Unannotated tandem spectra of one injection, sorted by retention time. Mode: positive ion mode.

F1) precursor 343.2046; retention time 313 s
strong (>30%): 163.0746 308.2926
medium (5-30%): 105.0328 225.2175 242.2465 278.2807 309.2975 326.3033
weak (<5%): 95.0900 106.0348 164.0800 177.0930 191.1099 276.2651 279.2812 290.2864 291.2697 292.2709 306.2780 327.3002 341.2102 343.2072

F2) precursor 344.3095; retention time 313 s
strong (>30%): 308.2942
medium (5-30%): 163.0744 225.2199 278.2830 309.2974 326.3032
weak (<5%): 242.2466 276.2687 279.2850 291.2670 306.2781 310.3010 327.3075

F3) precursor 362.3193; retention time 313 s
strong (>30%): 105.0336 163.0744 344.3134
medium (5-30%): 106.0347 111.1191 120.0630 164.0751 279.2660 289.3056 290.2859 291.1685 308.2964 326.3034 342.2951 343.3092 345.3165 346.3230 360.3164
weak (<5%): 128.0629 132.0807 135.1163 217.0900

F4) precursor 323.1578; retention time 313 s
strong (>30%): 107.0504 115.0543 133.0645 151.0740 176.0802 177.0893 185.0948 281.1163 308.2928
medium (5-30%): 105.0691 129.0683 141.0707 144.0582 146.0702 147.0804 157.0642 161.0584 189.0911 203.1062 227.1011 230.1291 269.1165

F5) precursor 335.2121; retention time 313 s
strong (>30%): 133.0834 136.0817 140.0813 149.0588 150.0639 163.9507 165.0676 180.1406 187.1100 194.9855 195.0938 195.1382 221.1146 239.1656 244.2104 268.1524 277.2109 301.1679 302.1880 304.1612 320.1851 333.2051

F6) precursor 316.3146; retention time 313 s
strong (>30%): 105.0339 149.0586 163.0740
medium (5-30%): 90.0312 95.0861 97.0660 121.1000 139.1111 150.0627 151.0658 172.1069 173.1340 201.1551 235.1334 251.1024 261.2161 279.2342 281.2067 283.2138 301.2913 310.1824 313.3242

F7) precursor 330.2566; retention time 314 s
strong (>30%): 149.0588 277.2143 295.2251
medium (5-30%): 105.0331 105.0735 109.1038 139.1098 140.1166 147.1176 150.0607 150.1338 168.1471 173.1127 175.1168 179.1432 195.1376 197.0983 224.0630 243.2104 279.2271 296.2232 310.2944

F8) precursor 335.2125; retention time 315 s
strong (>30%): 91.0527 106.0376 109.0976 142.9763 146.1148 147.1112 150.0624 161.1347 167.1458 173.0472 177.1290 184.0900 224.1673 225.1114 251.1119 254.2152 255.1576 264.0757 293.1804 302.2019 319.2276 333.2017

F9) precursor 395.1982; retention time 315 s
strong (>30%): 177.0892
medium (5-30%): 105.0324 123.0427 178.0931 201.1117 202.1160 273.1670 377.1938
weak (<5%): 111.0441 119.0837 149.1027 153.0959 155.1817 157.0672 177.0536 228.0747 229.0877 254.0853 290.1517 307.1436 378.2002 393.2850

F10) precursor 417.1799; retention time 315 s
strong (>30%): 119.0857
medium (5-30%): 95.0512 103.0531 120.0881 129.0530 133.0628 135.0823 163.0610 163.1143 183.1364 191.1484 225.1178 237.1070 263.0331 287.0916 335.2176 338.1287 343.7048 383.1071 415.2418 415.2815 415.3654

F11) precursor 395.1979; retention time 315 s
strong (>30%): 105.0335 177.0915
medium (5-30%): 105.0715 140.0084 144.9922 145.0976 151.1123 177.0269 178.0943 183.0987 195.1058 198.9729 201.1115 235.1304 273.1671 275.0561 296.0846 319.2254 335.1077 377.1907 377.3356 393.2261

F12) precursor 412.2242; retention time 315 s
strong (>30%): 177.0899
medium (5-30%): 105.0338 119.0846 135.0807 149.0979 162.1888 178.0918 195.1034 201.1133 273.1667 274.1746 279.1068 293.1498 298.1648 299.1440 301.1073 315.1993 317.1508 358.2753 377.1983 381.1561 409.2172

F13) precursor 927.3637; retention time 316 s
strong (>30%): 305.1900 923.0113 924.0095
medium (5-30%): 129.0661 161.0968 192.0901 213.1290 227.1778 250.1299 321.9272 365.2103 387.2027 399.2004 407.2608 567.2572 568.2564 606.3148 627.2728 678.9653 922.0138 925.3751 925.5553

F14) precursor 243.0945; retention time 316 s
strong (>30%): 99.0802 106.0335 109.1025 111.0793 123.1183 124.1160 133.0995 135.1199 137.1344 141.0903 153.1254 156.0448 173.1335 179.1775 189.1575 198.1381 207.1710 211.1021 225.1089 225.1816 227.1978 232.9526

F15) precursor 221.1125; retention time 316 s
strong (>30%): 105.0328 163.0746
medium (5-30%): 106.0378 107.0411 123.0446 139.0057 145.0712 164.0781 209.0159 215.0266 219.1766
weak (<5%): 135.0447 184.1035 186.1079 197.0063 205.1649

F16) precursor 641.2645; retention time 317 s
strong (>30%): 105.0694 115.0600 125.0591 129.0670 131.0840 133.0997 143.0834 158.0754 199.1481 207.2061 261.1084 267.1571 331.1870 335.2162 337.1350 337.1715 365.1396 423.1366 453.2345 627.3242 637.3029 639.3298

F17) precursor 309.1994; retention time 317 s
strong (>30%): 151.1105 193.1214 245.1882 273.1822 291.1940
medium (5-30%): 99.0816 105.0688 123.0433 123.0777 129.0683 130.0799 141.0904 147.1169 149.0958 175.1168 176.1170 177.0898 179.1064 180.1113 191.1072 292.2015 293.2087

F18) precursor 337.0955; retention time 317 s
strong (>30%): 335.2177
medium (5-30%): 195.0966 239.2378 257.2472
weak (<5%): 109.0664 127.0749 131.0818 133.0972 145.0137 149.0663 153.1304 175.0379 193.1299 211.1281 218.0104 224.1137 241.0912 259.1620 269.1431 301.2093 305.1537 317.6714

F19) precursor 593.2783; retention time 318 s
strong (>30%): 575.2787 576.2830
medium (5-30%): 130.0754 137.0569 181.0646 194.0732 207.0770 211.0723 223.0737 237.0864 239.0702 249.0871 262.1021 263.1389 264.1404 265.1255 279.1400 311.1278 337.1137 577.2827 591.3301 591.3413

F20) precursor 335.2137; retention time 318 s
strong (>30%): 149.0606 150.0616 335.2180
medium (5-30%): 97.0621 101.0591 105.0337 106.0362 147.0777 183.1310 235.1335 235.2036 261.2016 277.0016 277.0897 289.1840 289.2144 290.1382 293.1662 301.2074 332.3118 333.2012 333.3154

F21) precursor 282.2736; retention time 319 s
strong (>30%): 252.2657 253.2710 264.2681
medium (5-30%): 91.0565 107.0869 109.0623 117.0927 119.0912 129.0638 163.1092 163.1473 187.1736 192.0869 213.1348 221.1945 229.9551 231.1808 239.2610 243.0976 243.2332 254.2773 280.0874

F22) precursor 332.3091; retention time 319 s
strong (>30%): 149.0592
medium (5-30%): 105.0338 150.0635 155.1033 203.1196 296.2899 297.2954 314.3019 315.3087
weak (<5%): 121.1024 133.1008 161.0968 185.1138 188.1308 203.1820 231.1717 244.0918 254.1201 269.2115 277.2177 296.2298 304.1474

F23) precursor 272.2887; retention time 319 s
strong (>30%): 91.0527 111.0269 123.0782 139.1088 147.1234 149.1100 149.1342 155.1148 158.9590 159.1170 169.1024 207.1231 215.0781 227.1898 228.1377 235.0846 235.1645 236.2872 237.1792 255.1417 255.2338 257.2457

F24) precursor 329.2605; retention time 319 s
strong (>30%): 149.0587
medium (5-30%): 105.0349 105.0714 139.1135 141.1280 159.1191 173.1181 177.1266 183.1336 188.0767 194.1258 195.1021 195.1351 277.2125 278.2862 284.2856 293.2122 295.2222 296.2948 300.1351 314.3093 327.0665

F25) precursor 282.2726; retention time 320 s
strong (>30%): 96.0891 121.0995 123.0441 134.0969 135.1198 139.1347 141.0927 141.1181 149.1367 165.0575 183.1310 187.1550 229.2021 239.0766 239.1995 252.2680 253.2810 260.0815 263.1921 264.2650 266.2675 280.2295

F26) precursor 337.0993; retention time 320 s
strong (>30%): 337.1042
medium (5-30%): 335.2183
weak (<5%): 105.0287 142.9740 149.0566 157.1196 160.9909 162.0977 168.1059 184.1279 195.1022 235.1225 238.1153 245.2176 253.0786 257.2433 261.1471 274.2258 282.1610 288.0998 320.2671 334.1883

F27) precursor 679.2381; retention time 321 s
strong (>30%): 337.1016 362.3260 365.1348 366.1385
medium (5-30%): 105.0316 115.1069 175.0781 207.0316 240.2615 261.1342 267.0564 338.1041 345.3226 358.1436 363.1752 363.2133 363.3275 366.2008 367.1454 512.7121 522.2667 677.4051

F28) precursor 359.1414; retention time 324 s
strong (>30%): 105.0329 149.0590 163.0754
medium (5-30%): 106.0367 150.0627 164.0771
weak (<5%): 149.1343 162.9696 169.1257 189.0870 205.1137 285.0471

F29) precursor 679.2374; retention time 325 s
strong (>30%): 337.1035 365.1357
medium (5-30%): 149.0598 201.0029 338.1044 339.1092 344.1509 365.2303 366.1370 599.7238
weak (<5%): 109.0997 115.0557 145.0976 157.0946 307.1920 338.0263 363.2562 367.1414 367.2139 386.8989 524.2059 620.4315

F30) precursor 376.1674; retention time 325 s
strong (>30%): 149.0587
medium (5-30%): 105.0329 150.0627 267.1561 337.1046
weak (<5%): 151.0634 195.1394 197.0453 204.1467 210.1124 243.1329 261.2241 290.2194 295.0933 323.0733 338.1089 339.2077 357.1923 361.1902 361.2744 373.2788 374.2397

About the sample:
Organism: Homo sapiens
Acquired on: maXis
Preparation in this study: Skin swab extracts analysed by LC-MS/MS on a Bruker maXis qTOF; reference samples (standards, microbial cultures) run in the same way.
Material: skin swab
Title: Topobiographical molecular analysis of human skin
